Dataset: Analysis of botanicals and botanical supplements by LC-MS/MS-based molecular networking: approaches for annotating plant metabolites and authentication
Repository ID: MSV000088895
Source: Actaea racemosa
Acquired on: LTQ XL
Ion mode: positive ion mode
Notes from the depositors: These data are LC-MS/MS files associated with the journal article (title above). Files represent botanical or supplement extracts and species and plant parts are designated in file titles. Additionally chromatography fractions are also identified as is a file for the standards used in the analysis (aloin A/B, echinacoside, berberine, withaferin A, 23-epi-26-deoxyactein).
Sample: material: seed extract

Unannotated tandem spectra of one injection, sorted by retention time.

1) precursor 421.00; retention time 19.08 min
strong (>30%): 377.72 413.61 372.91 385.56 375.28 345.18 292.88
medium (5-30%): 281.27 357.58 285.17 343.61 160.25 358.47 363.35 242.14 391.50 325.36 295.09

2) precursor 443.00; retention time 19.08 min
strong (>30%): 368.95 425.42 354.95 370.06 422.37
medium (5-30%): 374.85 256.95 428.26 255.04 327.03 385.32 363.44 325.37 301.42 399.83 298.00 412.96 198.20

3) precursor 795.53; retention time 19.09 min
strong (>30%): 669.74 751.62 727.67 709.63
medium (5-30%): 668.60 667.67 750.38 772.55 749.46
weak (<5%): 721.73 691.50 773.22

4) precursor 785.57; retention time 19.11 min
strong (>30%): 741.55 567.45 767.62
medium (5-30%): 681.68 725.50 723.61 549.52 699.74
weak (<5%): 507.57 697.61

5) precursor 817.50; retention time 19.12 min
strong (>30%): 757.62 773.67 799.69
medium (5-30%): 435.46 739.54 755.65 417.46 569.80 729.58 361.38 701.76 513.61 793.35 495.52 477.64 773.04
weak (<5%): 713.76 581.58

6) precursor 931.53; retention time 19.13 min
strong (>30%): 627.65 913.59 887.69 609.53
medium (5-30%): 869.68 871.71 827.57 843.61 895.70 853.58 783.71 567.67 825.73 845.51 809.52 765.67
weak (<5%): 594.40 723.66

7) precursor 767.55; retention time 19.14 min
strong (>30%): 531.49 723.53
medium (5-30%): 471.57 681.63 707.63 663.62 549.53 641.58

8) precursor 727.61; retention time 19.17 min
strong (>30%): 683.58 509.58 709.64
medium (5-30%): 667.51 623.73 665.58 431.48 449.54 491.55 641.64
weak (<5%): 413.42 649.68

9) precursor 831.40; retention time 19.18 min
strong (>30%): 813.53 787.55 743.59
medium (5-30%): 769.68 527.58 509.72 725.65 788.48 613.62 727.75 789.80
weak (<5%): 745.44 809.02 701.65 685.81 686.82 526.44 553.48

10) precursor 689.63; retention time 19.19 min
strong (>30%): 453.58 435.50 671.53 645.61
medium (5-30%): 399.52 417.43 471.43 383.31 381.46 627.57 365.52 347.48 617.48
weak (<5%): 407.44 221.21 321.32 603.32 653.67

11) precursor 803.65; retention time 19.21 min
strong (>30%): 785.66 759.57 741.66
medium (5-30%): 585.54 767.49 699.56 743.64 681.71 768.39 567.57
weak (<5%): 685.66 657.59 725.71

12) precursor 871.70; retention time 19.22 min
strong (>30%): 827.57 783.65 811.57 767.71
medium (5-30%): 853.65 723.61 567.62 507.58 549.56 809.66 793.58 741.62 685.59 785.63 765.49 531.59 784.97
weak (<5%): 663.61

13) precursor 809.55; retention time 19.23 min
strong (>30%): 723.56 765.52 683.53
medium (5-30%): 641.61 625.65 705.50

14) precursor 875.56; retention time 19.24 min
strong (>30%): 857.64 831.71 787.66 815.68 813.59
medium (5-30%): 769.76 553.45 727.65 571.67 789.78 771.68 797.56
weak (<5%): 807.57 745.64 787.01 570.62

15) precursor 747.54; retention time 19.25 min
strong (>30%): 703.59 729.57 661.60
medium (5-30%): 687.57 469.48 451.48 669.58 511.48 685.57 415.47 689.82 433.67 688.60 728.12 529.49 705.74 493.36 633.54

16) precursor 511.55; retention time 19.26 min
strong (>30%): 451.37 493.46 433.54
medium (5-30%): 415.43 379.45 361.49 397.34 475.45 337.37 377.47
weak (<5%): 395.50 335.38 405.54 267.39 317.20 227.17 359.39 283.35

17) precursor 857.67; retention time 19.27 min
strong (>30%): 813.69 769.74 553.59
medium (5-30%): 709.66 839.59 753.57 797.62 493.56 795.70 535.64 727.76 751.68
weak (<5%): 771.72 779.44 769.14 691.59

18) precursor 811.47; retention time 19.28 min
strong (>30%): 767.53 725.62 685.59
medium (5-30%): 643.58 707.52 724.96 627.49 723.45 789.40 507.61 635.54 684.75
weak (<5%): 585.58 593.56 667.60 793.55 625.64 751.49

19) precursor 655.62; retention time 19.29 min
strong (>30%): 475.44 569.67
medium (5-30%): 655.70 493.42 611.54 551.70 459.55 637.45 541.45 527.64 535.58 595.55 609.74 565.45 419.47 491.80 421.24 593.86

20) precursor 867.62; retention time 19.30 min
strong (>30%): 823.56 683.68
medium (5-30%): 781.58 691.47 625.55 809.59 765.51
weak (<5%): 763.46 705.53 641.55 852.79 681.58 780.93 723.56

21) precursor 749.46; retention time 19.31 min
strong (>30%): 663.56
medium (5-30%): 705.72 623.68 689.57 453.66 731.48 671.44 381.52 417.59
weak (<5%): 399.54 617.70 435.25 687.77 495.65 513.77 691.03 729.50

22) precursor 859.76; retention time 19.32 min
strong (>30%): 815.62 771.68 791.55
medium (5-30%): 841.69 711.58 755.73 555.55 799.60 773.67 537.49 797.69
weak (<5%): 753.70 495.61 781.59 651.58 801.09 840.77 737.44

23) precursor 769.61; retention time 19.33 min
strong (>30%): 725.61 551.51 665.54
medium (5-30%): 709.59 533.51 491.53 683.55
weak (<5%): 707.58

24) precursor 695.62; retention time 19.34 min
strong (>30%): 636.48 635.57 695.79 688.65 677.88 521.71
medium (5-30%): 563.35 595.30 425.73 652.20 381.56 522.51 468.56 649.73 654.59 551.39 444.51 638.51

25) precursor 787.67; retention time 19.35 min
strong (>30%): 569.55 743.60 769.60 725.62 551.56
medium (5-30%): 727.55 683.57

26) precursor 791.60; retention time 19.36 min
strong (>30%): 747.53 705.59 773.68
medium (5-30%): 729.60 665.59 772.83
weak (<5%): 745.66 728.53 706.61

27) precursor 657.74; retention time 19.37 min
strong (>30%): 532.72 657.60 639.69
medium (5-30%): 477.49 476.51 613.57 570.22 529.92 421.44 475.44 571.58 439.74 611.47 397.57 461.60 553.56
weak (<5%): 514.55 495.64

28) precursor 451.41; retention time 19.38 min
strong (>30%): 433.39
medium (5-30%): 415.49 423.54 379.37 335.45 381.35 363.39 377.38 405.47 393.34 317.35 349.46 307.42 321.29 255.31
weak (<5%): 353.31 291.34 309.31

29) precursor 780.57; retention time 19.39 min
strong (>30%): 736.55 725.54 769.62 705.55 758.58 770.65 771.51
medium (5-30%): 747.59 727.65 715.60 665.61 683.72 728.63 664.65 772.57 745.62 737.36 746.69

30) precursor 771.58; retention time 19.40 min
strong (>30%): 727.65 667.63 553.56
medium (5-30%): 711.48 726.89 552.53 753.52 551.58 666.61 685.69 725.61 709.64
weak (<5%): 665.68 607.60
